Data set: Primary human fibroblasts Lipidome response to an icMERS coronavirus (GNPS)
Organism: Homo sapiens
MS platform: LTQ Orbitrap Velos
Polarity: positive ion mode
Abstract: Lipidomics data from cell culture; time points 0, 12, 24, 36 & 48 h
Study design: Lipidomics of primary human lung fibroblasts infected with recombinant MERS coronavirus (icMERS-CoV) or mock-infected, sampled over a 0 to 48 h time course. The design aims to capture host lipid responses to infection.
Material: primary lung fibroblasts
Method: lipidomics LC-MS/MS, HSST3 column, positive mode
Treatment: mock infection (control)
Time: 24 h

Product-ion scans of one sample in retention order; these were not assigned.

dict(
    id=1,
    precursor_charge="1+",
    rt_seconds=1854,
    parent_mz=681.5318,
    peak_list=[(663.5623, 105), (415.2869, 34), (397.2708, 502), (323.2324, 999)]
)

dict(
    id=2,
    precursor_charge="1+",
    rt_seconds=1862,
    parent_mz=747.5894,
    peak_list=[(730.5924, 161), (729.5801, 208), (649.6882, 172), (630.6678, 81), (629.6505, 119), (606.6429, 104), (502.4037, 101), (481.3938, 353), (463.3199, 223), (408.2753, 106), (407.3091, 999), (406.3448, 175), (183.9861, 179)]
)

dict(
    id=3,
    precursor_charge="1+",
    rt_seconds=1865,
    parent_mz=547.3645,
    peak_list=[(547.3596, 561), (515.4275, 356), (489.4317, 425), (488.2781, 975), (280.8789, 437), (233.1512, 625), (221.1496, 341), (165.0917, 409), (151.0723, 353), (149.0598, 434), (137.1321, 579), (137.0958, 339), (135.0796, 386), (133.0855, 841), (123.1166, 958), (123.0797, 573), (121.1011, 340), (111.1167, 437), (109.1011, 999), (104.1063, 492), (97.1012, 473), (95.0854, 581)]
)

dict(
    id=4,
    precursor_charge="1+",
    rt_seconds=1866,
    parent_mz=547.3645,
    peak_list=[(538.3393, 97), (530.3989, 480), (529.4883, 999), (528.5832, 247), (515.5670, 152), (511.5469, 93), (503.5143, 55), (501.4461, 51), (491.4261, 49), (489.3930, 229), (488.3049, 64), (487.3572, 244), (485.4607, 51), (473.3817, 68), (459.3045, 46), (453.4561, 42), (431.4395, 43), (415.3576, 33), (401.3332, 33), (397.2698, 90), (381.4171, 34), (271.3090, 33)]
)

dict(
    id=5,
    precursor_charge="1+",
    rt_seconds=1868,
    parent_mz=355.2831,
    peak_list=[(338.3057, 130), (337.2922, 644), (336.4099, 87), (327.3799, 75), (326.3255, 36), (319.3200, 39), (313.3146, 122), (312.3223, 76), (310.2934, 84), (309.2223, 79), (299.1584, 641), (297.2237, 39), (295.2242, 111), (282.3300, 33), (281.2828, 56), (267.1025, 102), (243.1123, 999), (239.2006, 47), (233.0925, 287), (131.0041, 465), (113.0483, 147)]
)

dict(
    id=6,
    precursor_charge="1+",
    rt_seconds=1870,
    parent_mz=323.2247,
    peak_list=[(306.3352, 75), (305.2935, 999), (281.1843, 74), (279.3217, 44), (277.3109, 147), (267.1728, 87), (265.2265, 66), (263.1742, 96), (249.2684, 62), (239.2510, 92), (225.1870, 58), (223.2089, 44), (207.2261, 44), (197.2097, 50), (193.1873, 51), (183.2090, 44), (168.1649, 115), (165.2008, 45), (155.1951, 50), (151.0378, 80), (137.1564, 83), (123.1006, 96)]
)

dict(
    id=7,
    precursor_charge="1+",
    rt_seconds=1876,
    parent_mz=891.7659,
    peak_list=[(875.7567, 69), (874.6300, 183), (873.7533, 328), (867.5623, 40), (859.8988, 72), (856.5707, 52), (855.7494, 91), (848.5571, 32), (845.9175, 41), (833.8541, 92), (832.9899, 51), (831.6334, 118), (815.8494, 47), (806.7814, 36), (805.6692, 81), (804.6260, 377), (706.7065, 43), (675.6886, 32), (631.6579, 33), (608.3185, 84), (607.5028, 999), (323.3242, 56)]
)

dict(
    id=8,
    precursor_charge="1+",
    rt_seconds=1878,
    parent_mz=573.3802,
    peak_list=[(556.5297, 287), (555.5150, 999), (554.4665, 256), (541.4625, 71), (538.3759, 108), (537.4312, 116), (529.0918, 95), (517.4061, 91), (515.5184, 252), (513.4015, 146), (497.4008, 76), (485.4385, 78), (471.2969, 66), (461.4355, 101), (457.3672, 80), (443.2440, 102), (441.4733, 73), (440.4256, 106), (435.4750, 79), (423.1927, 72), (286.3563, 88), (270.2796, 145)]
)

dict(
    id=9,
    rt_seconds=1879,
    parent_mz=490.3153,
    peak_list=[(490.3145, 100), (434.2530, 487), (433.2480, 85), (378.1900, 999), (377.1870, 355), (322.1280, 97), (321.1241, 69), (253.1703, 39), (252.1673, 61), (251.1629, 34), (234.1564, 42)]
)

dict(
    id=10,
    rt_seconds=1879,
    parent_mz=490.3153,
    peak_list=[(473.3991, 448), (472.5270, 75), (434.2969, 999), (433.2928, 194), (378.2402, 81), (377.2204, 32)]
)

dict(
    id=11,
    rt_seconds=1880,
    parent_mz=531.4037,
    peak_list=[(514.2980, 172), (513.3620, 986), (499.5525, 57), (495.5470, 100), (488.5384, 56), (487.5571, 66), (476.2298, 51), (475.3536, 999), (474.3724, 127), (473.4610, 151), (472.5778, 60), (471.4635, 397), (459.4216, 51), (457.3356, 49), (443.4599, 52), (419.3062, 99), (405.3983, 60), (401.3566, 74), (387.4481, 48), (381.4488, 75), (285.1981, 47), (271.3225, 53)]
)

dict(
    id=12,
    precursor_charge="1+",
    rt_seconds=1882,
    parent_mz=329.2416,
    peak_list=[(312.2896, 492), (311.1792, 999), (301.3488, 87), (300.7339, 91), (299.3374, 423), (293.2814, 63), (285.3184, 89), (283.3009, 148), (273.1826, 275), (269.2585, 86), (255.2238, 135), (252.9451, 411), (251.0694, 270), (245.2580, 125), (219.2406, 68), (217.2353, 59), (201.1564, 57), (197.1279, 72), (193.0828, 61), (189.0800, 104), (175.0703, 61), (135.1779, 69)]
)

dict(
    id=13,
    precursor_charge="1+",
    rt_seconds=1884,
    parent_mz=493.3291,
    peak_list=[(476.4575, 160), (475.4229, 999), (474.5168, 141), (461.4290, 77), (458.3820, 52), (457.3249, 119), (449.4857, 32), (447.5072, 45), (437.3969, 66), (435.3791, 111), (433.4115, 156), (431.4314, 38), (429.3418, 34), (419.3728, 93), (405.1798, 60), (380.4576, 32), (373.1778, 49), (367.3008, 31), (363.4442, 44), (349.2754, 34)]
)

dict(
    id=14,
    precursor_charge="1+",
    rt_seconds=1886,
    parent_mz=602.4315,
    peak_list=[(593.8030, 119), (585.4859, 999), (584.5473, 798), (583.5640, 219), (570.6582, 63), (567.4285, 87), (566.4936, 125), (558.4741, 58), (554.0925, 58), (546.2396, 149), (544.5460, 198), (543.3971, 147), (542.3337, 127), (517.2924, 53), (515.3611, 951), (504.5076, 60), (490.3649, 59), (472.4468, 59), (459.4267, 77), (414.4828, 62), (271.2727, 77), (270.2801, 238)]
)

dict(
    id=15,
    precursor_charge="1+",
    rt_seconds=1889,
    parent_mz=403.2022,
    peak_list=[(385.3380, 180), (384.3896, 105), (366.3729, 45), (347.1550, 999), (329.1655, 59), (291.0617, 39), (286.3422, 66)]
)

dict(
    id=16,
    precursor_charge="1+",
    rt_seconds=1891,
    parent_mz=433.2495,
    peak_list=[(416.2616, 51), (415.3772, 248), (377.1828, 999), (375.3220, 41), (322.9148, 132), (320.9165, 145)]
)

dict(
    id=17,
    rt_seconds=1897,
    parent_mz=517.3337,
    peak_list=[(517.3346, 307), (461.2712, 999), (460.2682, 255), (405.2083, 961), (404.2057, 559), (403.2022, 100), (349.1455, 72), (348.1427, 72), (227.1999, 153)]
)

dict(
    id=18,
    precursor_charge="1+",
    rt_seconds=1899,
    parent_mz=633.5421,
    peak_list=[(615.5059, 64), (521.5098, 999), (520.5066, 574), (519.5086, 92), (504.5367, 43), (503.4870, 32), (478.5146, 191), (477.4867, 124), (366.3020, 35), (365.4008, 56), (364.3753, 30)]
)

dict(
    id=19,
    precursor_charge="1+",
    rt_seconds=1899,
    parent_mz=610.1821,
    peak_list=[(418.9939, 66), (415.0354, 98), (400.9835, 110), (355.0689, 999), (344.9753, 39), (299.0607, 217), (285.0087, 274), (281.0503, 138), (266.9982, 42), (239.0942, 148), (221.0837, 263), (167.0549, 36), (149.0444, 161)]
)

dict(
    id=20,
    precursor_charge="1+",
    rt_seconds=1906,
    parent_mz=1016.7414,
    peak_list=[(999.7869, 101), (359.3181, 82), (271.2231, 74), (227.1941, 999)]
)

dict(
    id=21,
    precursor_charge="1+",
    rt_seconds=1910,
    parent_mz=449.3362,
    peak_list=[(432.3348, 97), (431.4134, 999), (430.7730, 74), (421.4864, 48), (417.3902, 40), (413.3877, 79), (393.3796, 62), (392.4524, 42), (391.3822, 238), (390.3951, 35), (389.3565, 151), (375.3426, 49), (347.2924, 36), (333.2781, 31), (181.0899, 44), (123.1411, 55)]
)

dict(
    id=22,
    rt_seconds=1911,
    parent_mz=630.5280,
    peak_list=[(520.1476, 38), (519.4471, 686), (518.4896, 999), (476.4669, 236), (475.4875, 94), (364.2806, 46)]
)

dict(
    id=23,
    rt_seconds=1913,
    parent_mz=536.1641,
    peak_list=[(415.0352, 328), (359.0274, 158), (344.9754, 263), (341.0168, 88), (326.9647, 70), (299.0608, 999), (281.0503, 653), (240.0988, 61), (239.0941, 64), (225.0422, 53), (223.0629, 99), (221.0836, 110), (184.0728, 71), (181.0253, 47), (167.0550, 149), (149.0445, 568), (147.0652, 38), (104.1068, 159)]
)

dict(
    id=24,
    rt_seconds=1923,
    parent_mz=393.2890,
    peak_list=[(376.2849, 158), (375.3632, 999), (357.3980, 150), (351.4349, 95), (337.2426, 82), (335.3309, 606), (281.1482, 803), (280.1703, 649), (279.2014, 146), (263.2207, 145), (262.2878, 138), (169.0338, 103), (168.0108, 122), (166.9485, 128), (151.0127, 404), (150.0055, 550), (148.9854, 543), (135.9962, 79), (114.1253, 190), (113.0932, 267), (109.0584, 73), (71.0683, 144)]
)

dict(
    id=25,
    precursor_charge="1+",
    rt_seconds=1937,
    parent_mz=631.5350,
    peak_list=[(520.4834, 999), (519.5309, 633), (503.4566, 32), (477.4667, 192), (476.4986, 132), (365.3080, 43), (364.3275, 54)]
)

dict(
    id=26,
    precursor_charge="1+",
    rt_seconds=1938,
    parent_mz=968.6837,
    peak_list=[(951.5955, 146), (594.1984, 128), (487.2316, 36), (227.8324, 53), (227.1323, 999)]
)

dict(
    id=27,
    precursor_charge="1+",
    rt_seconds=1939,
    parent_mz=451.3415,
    peak_list=[(434.4002, 99), (433.4015, 999), (421.4069, 30), (419.4082, 63), (415.3824, 99), (405.4405, 57), (395.3676, 45), (393.3709, 59), (392.3110, 121), (391.3230, 118), (351.3028, 39), (349.2600, 35), (329.2849, 34), (169.0328, 59), (109.0871, 33)]
)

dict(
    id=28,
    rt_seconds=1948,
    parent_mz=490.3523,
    peak_list=[(474.1263, 39), (473.3551, 999), (472.3187, 172), (455.3463, 111), (434.2946, 92), (329.2036, 65), (273.1055, 216)]
)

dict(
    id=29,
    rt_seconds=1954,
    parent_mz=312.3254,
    peak_list=[(312.3607, 332), (312.3257, 999), (312.2533, 14), (312.2188, 9), (312.2037, 6), (312.1842, 6), (312.1710, 6), (312.1515, 6), (312.1178, 6), (311.3148, 221), (311.2262, 5)]
)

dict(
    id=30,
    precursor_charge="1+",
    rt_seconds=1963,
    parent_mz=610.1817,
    peak_list=[(418.9943, 165), (415.0353, 75), (400.9838, 258), (355.0690, 919), (344.9757, 156), (326.9643, 41), (299.0608, 484), (285.0088, 999), (281.0503, 300), (268.9777, 40), (266.9982, 152), (239.0942, 317), (225.0424, 71), (221.0837, 527), (167.0549, 109), (149.0445, 490)]
)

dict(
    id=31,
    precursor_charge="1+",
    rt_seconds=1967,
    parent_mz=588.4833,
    peak_list=[(530.4295, 999), (529.3286, 170), (273.9018, 65), (235.1035, 71), (220.0479, 59), (205.7829, 67), (171.9345, 55), (138.0899, 67), (105.0346, 67), (104.1059, 91), (101.0625, 64), (100.9420, 64), (95.9223, 63)]
)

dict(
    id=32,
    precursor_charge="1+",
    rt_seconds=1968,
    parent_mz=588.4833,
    peak_list=[(579.9239, 66), (571.3976, 421), (570.5418, 999), (569.6835, 71), (556.5682, 120), (553.4935, 112), (552.4416, 73), (550.3575, 71), (544.4037, 74), (542.2469, 74), (532.4973, 77), (530.4534, 692), (529.4164, 135), (528.3134, 149), (525.2421, 93), (514.4379, 84), (503.4016, 81), (500.5295, 86), (476.4006, 105), (458.3362, 72), (415.3786, 65), (283.0725, 87)]
)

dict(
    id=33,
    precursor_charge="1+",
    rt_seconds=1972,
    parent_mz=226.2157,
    peak_list=[(209.1991, 202), (208.1445, 450), (184.1433, 79), (169.0959, 45), (168.1586, 74), (167.1910, 999), (166.0950, 654), (152.1970, 58), (141.0992, 129), (136.1680, 107), (123.1283, 51), (122.1597, 43), (100.1201, 193), (86.1012, 333)]
)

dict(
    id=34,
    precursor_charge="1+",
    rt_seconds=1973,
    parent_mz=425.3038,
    peak_list=[(408.3214, 71), (407.3582, 504), (406.4521, 140), (397.3376, 123), (389.4355, 34), (381.3474, 83), (379.4183, 52), (370.1350, 46), (369.2759, 999), (367.2953, 52), (365.2815, 76), (351.3146, 31), (341.2916, 252), (337.2993, 38), (323.1433, 85), (313.2929, 112), (307.2411, 37), (281.1195, 32), (267.2403, 69), (233.1512, 64), (219.0853, 108), (149.1690, 33)]
)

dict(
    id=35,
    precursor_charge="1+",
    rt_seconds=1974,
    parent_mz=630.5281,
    peak_list=[(519.0898, 43), (518.4546, 999), (476.4756, 118), (475.4638, 90)]
)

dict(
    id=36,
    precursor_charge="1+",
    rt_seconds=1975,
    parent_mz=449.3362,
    peak_list=[(433.1356, 50), (432.3528, 92), (431.3557, 999), (417.4822, 49), (413.3571, 81), (403.4036, 58), (393.2390, 77), (392.4521, 50), (391.2604, 103), (389.3351, 224), (376.3847, 38), (375.3933, 39), (309.2545, 33), (229.1561, 36), (123.0124, 62)]
)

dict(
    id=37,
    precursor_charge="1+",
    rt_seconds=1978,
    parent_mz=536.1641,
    peak_list=[(503.1055, 31), (415.0354, 478), (359.0275, 159), (344.9755, 214), (341.0167, 94), (326.9648, 58), (299.0609, 999), (281.0504, 676), (239.0942, 64), (225.0420, 40), (223.0629, 102), (221.0837, 114), (167.0550, 146), (149.0445, 558), (147.0651, 43), (104.1068, 68)]
)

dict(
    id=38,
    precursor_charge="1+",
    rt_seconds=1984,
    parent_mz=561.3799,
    peak_list=[(544.5242, 279), (543.4688, 999), (542.6746, 283), (529.4893, 92), (525.3699, 181), (520.4391, 55), (517.4018, 94), (516.4382, 72), (515.4450, 59), (505.5182, 164), (504.7055, 55), (503.4224, 435), (502.4587, 207), (501.3935, 542), (487.5555, 77), (485.3774, 64), (476.2708, 54), (473.3987, 74), (467.2701, 84), (447.4655, 60), (431.3214, 67), (375.0399, 54)]
)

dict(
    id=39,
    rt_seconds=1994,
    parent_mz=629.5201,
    peak_list=[(615.5958, 60), (558.5705, 38), (519.1331, 62), (518.4877, 999), (501.5020, 42), (476.4743, 223), (475.5035, 208), (363.3372, 64)]
)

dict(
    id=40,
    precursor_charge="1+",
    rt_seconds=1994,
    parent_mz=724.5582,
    peak_list=[(724.5551, 88), (630.5276, 999), (539.1403, 44), (518.4042, 465), (476.4101, 88), (387.7851, 51), (340.9323, 56), (255.2306, 99), (228.1768, 44), (227.2004, 153), (221.1410, 52), (203.1858, 43), (199.1688, 172), (194.8721, 51), (184.0724, 188), (153.0508, 41), (112.8714, 45), (106.8870, 45)]
)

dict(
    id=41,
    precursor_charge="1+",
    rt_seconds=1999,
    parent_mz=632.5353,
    peak_list=[(617.5852, 33), (521.1804, 56), (520.4619, 999), (519.5144, 968), (518.5513, 186), (478.4672, 103), (477.4865, 238), (476.4921, 160), (364.3640, 50)]
)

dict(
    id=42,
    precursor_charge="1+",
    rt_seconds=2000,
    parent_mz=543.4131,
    peak_list=[(525.3325, 39), (500.3152, 54), (487.2965, 130), (431.3334, 102), (431.2314, 56), (389.3394, 33), (369.3459, 65), (368.3425, 47), (366.3387, 33), (343.3289, 727), (342.3258, 999), (341.3230, 922), (340.3202, 349), (301.2908, 51), (286.2714, 43), (285.2690, 117), (284.2658, 115), (283.2599, 42), (125.1227, 82), (124.1198, 289), (123.1164, 422), (102.0910, 33)]
)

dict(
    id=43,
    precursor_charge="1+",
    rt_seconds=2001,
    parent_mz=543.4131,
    peak_list=[(535.2819, 54), (526.4426, 169), (525.4391, 426), (508.4200, 64), (507.4607, 41), (500.4431, 90), (497.5540, 31), (487.3456, 211), (485.4750, 68), (483.4914, 89), (469.3467, 74), (467.3390, 37), (431.3453, 90), (343.3660, 256), (342.3769, 999), (341.3875, 942), (340.3582, 418), (286.2798, 35), (284.3473, 45), (123.1132, 50)]
)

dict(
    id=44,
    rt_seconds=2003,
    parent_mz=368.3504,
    peak_list=[(351.1888, 57), (350.3363, 999), (340.3837, 426), (336.3570, 104), (326.3550, 43), (310.3346, 116), (298.2997, 242), (282.3088, 61), (240.2456, 36)]
)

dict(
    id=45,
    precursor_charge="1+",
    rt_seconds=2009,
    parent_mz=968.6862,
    peak_list=[(283.2623, 181), (255.2308, 38), (227.1999, 999), (199.1685, 32), (171.1375, 179)]
)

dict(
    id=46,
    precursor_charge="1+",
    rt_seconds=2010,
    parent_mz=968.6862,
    peak_list=[(951.8049, 144), (950.7574, 44), (899.7612, 39), (359.3032, 30), (283.2414, 369), (255.2516, 58), (228.0802, 39), (227.1859, 999)]
)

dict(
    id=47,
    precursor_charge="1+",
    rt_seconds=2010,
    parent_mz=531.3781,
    peak_list=[(489.3104, 47), (475.2585, 198), (433.2484, 459), (419.1966, 613), (377.1862, 999), (363.1350, 99), (321.1244, 79), (292.2008, 62), (269.0935, 48), (227.0816, 75), (123.1159, 30), (123.0803, 31)]
)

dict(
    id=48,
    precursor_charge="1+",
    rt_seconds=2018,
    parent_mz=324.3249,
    peak_list=[(308.3213, 274), (307.2897, 999), (293.2145, 75), (290.2814, 109), (289.2848, 597), (269.2511, 57), (267.2403, 80), (233.2703, 45), (207.1998, 52), (191.1034, 42), (163.1190, 61), (149.0991, 87), (139.0954, 60), (135.0661, 109), (124.9591, 51), (123.0617, 59), (121.1400, 42), (111.0521, 73), (109.1493, 60), (97.0646, 65), (95.0653, 89), (81.1074, 42)]
)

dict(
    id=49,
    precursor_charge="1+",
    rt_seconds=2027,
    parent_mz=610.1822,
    peak_list=[(418.9936, 71), (415.0349, 99), (400.9832, 111), (355.0687, 999), (344.9753, 50), (299.0606, 202), (285.0086, 273), (281.0501, 127), (266.9981, 44), (239.0940, 153), (221.0836, 266), (167.0547, 45), (149.0444, 159)]
)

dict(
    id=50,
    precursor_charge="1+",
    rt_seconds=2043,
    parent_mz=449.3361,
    peak_list=[(433.1800, 42), (432.3886, 89), (431.3953, 999), (417.3887, 62), (413.4625, 96), (403.4418, 59), (393.3983, 35), (391.4197, 87), (389.4047, 207), (375.4119, 47), (349.4048, 39), (165.2118, 31), (123.1667, 64)]
)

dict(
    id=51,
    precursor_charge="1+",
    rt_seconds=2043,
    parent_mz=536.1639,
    peak_list=[(415.0351, 468), (359.0273, 164), (344.9753, 204), (341.0165, 84), (326.9642, 59), (299.0608, 999), (281.0502, 680), (239.0939, 71), (225.0421, 40), (223.0626, 100), (221.0836, 118), (167.0549, 131), (149.0444, 526), (147.0651, 35)]
)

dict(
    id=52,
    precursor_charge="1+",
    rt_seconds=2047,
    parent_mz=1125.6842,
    peak_list=[(1108.9147, 730), (1090.0941, 414), (1068.6497, 387), (1067.7750, 698), (1067.0065, 344), (1065.9736, 705), (1044.9125, 478), (1041.4965, 803), (1038.9714, 391), (1021.6279, 555), (1013.6550, 393), (967.6161, 273), (935.4615, 999), (925.4261, 255), (835.6383, 333), (771.7104, 323), (765.6448, 324), (680.4501, 400), (666.6146, 293), (665.5674, 267), (537.1913, 323), (309.2411, 481)]
)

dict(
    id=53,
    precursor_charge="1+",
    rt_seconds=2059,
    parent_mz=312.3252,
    peak_list=[(295.3340, 151), (294.3030, 999), (284.2872, 195), (281.3433, 69), (270.3319, 121), (269.3345, 55), (266.2537, 115), (255.2040, 44), (254.2331, 107), (253.1880, 64), (252.3061, 134), (235.1842, 38), (231.1145, 33), (228.2338, 100), (224.2520, 57), (165.8417, 40), (140.0994, 37), (111.1425, 79), (97.1106, 70)]
)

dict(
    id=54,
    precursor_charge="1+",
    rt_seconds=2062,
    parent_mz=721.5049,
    peak_list=[(713.1552, 147), (709.6553, 157), (704.6340, 356), (703.6364, 999), (702.7695, 457), (689.5200, 190), (677.3949, 163), (663.3969, 637), (661.5393, 551), (647.5399, 155), (645.8392, 192), (636.5061, 159), (634.8694, 119), (624.5323, 114), (623.5770, 206), (606.6766, 244), (591.3000, 239), (589.5099, 147), (571.4603, 475), (455.3392, 146), (255.2057, 141), (184.1024, 278)]
)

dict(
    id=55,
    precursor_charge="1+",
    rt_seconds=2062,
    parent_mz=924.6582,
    peak_list=[(283.2623, 166), (227.1998, 999), (171.1374, 146)]
)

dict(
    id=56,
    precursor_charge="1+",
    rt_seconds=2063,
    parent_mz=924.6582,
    peak_list=[(907.7413, 131), (906.7456, 42), (283.2326, 297), (227.1362, 999)]
)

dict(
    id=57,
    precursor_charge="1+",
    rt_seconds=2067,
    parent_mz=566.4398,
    peak_list=[(549.4691, 848), (548.5467, 999), (547.7850, 200), (534.4094, 100), (531.4905, 238), (530.4728, 175), (515.8693, 61), (511.3760, 272), (510.4913, 60), (508.4776, 185), (507.3197, 138), (506.4737, 219), (505.5713, 97), (493.5524, 76), (490.3880, 83), (478.5271, 74), (464.5359, 68), (449.5082, 62), (369.3672, 792), (366.3723, 86), (311.3642, 140), (296.3414, 65)]
)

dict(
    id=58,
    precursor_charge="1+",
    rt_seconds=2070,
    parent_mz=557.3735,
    peak_list=[(557.3736, 38), (501.3111, 351), (445.2485, 999), (389.1862, 227), (295.1447, 270), (239.0822, 81)]
)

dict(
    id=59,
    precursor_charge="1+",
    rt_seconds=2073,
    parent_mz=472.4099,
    peak_list=[(455.3499, 999), (454.4373, 664), (453.4114, 125), (444.3474, 81), (440.2617, 70), (437.3128, 297), (436.4471, 111), (434.3396, 72), (429.3465, 70), (417.2083, 424), (416.3158, 118), (414.4420, 151), (412.2943, 121), (409.3755, 68), (387.1763, 77), (356.4230, 67), (346.2284, 272), (345.3712, 169), (328.3174, 136), (248.0659, 338), (230.0849, 128), (204.0712, 191)]
)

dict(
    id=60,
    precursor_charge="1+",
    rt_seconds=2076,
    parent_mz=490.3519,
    peak_list=[(473.3789, 999), (472.6850, 344), (471.6646, 43), (455.3572, 240), (454.6976, 60), (432.4527, 38), (430.1124, 37), (329.1215, 139), (151.0914, 60)]
)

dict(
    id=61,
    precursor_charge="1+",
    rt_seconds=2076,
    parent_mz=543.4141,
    peak_list=[(528.4376, 55), (500.4052, 325), (487.2951, 402), (472.3775, 55), (469.2808, 38), (431.3353, 999), (431.2325, 320), (419.2333, 57), (389.3372, 184), (388.2802, 50), (375.1711, 32), (363.1696, 113), (342.3293, 31), (281.1299, 59), (277.2114, 70), (123.1161, 44)]
)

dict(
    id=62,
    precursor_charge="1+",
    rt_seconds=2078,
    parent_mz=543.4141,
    peak_list=[(528.4437, 47), (526.4112, 197), (525.4695, 435), (508.4930, 61), (507.5454, 44), (500.4710, 865), (496.3388, 39), (487.3639, 606), (485.3682, 58), (483.3947, 66), (475.4264, 176), (472.5433, 46), (469.3775, 35), (457.5246, 47), (455.3831, 43), (432.2818, 50), (431.3598, 999), (419.3847, 38), (417.3382, 60), (388.4654, 44), (341.4059, 34), (281.1377, 41)]
)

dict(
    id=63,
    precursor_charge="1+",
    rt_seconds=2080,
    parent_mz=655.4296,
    peak_list=[(638.5081, 571), (637.4440, 999), (623.5398, 150), (619.3408, 204), (611.4277, 134), (599.3270, 939), (598.4014, 96), (597.5102, 641), (595.4016, 213), (593.4288, 116), (586.2283, 98), (543.4158, 286), (529.5296, 100), (527.6155, 96), (525.3015, 173), (481.5375, 101), (467.0214, 181), (465.3401, 106), (382.3087, 108), (371.2742, 88), (325.2393, 108), (255.2291, 89)]
)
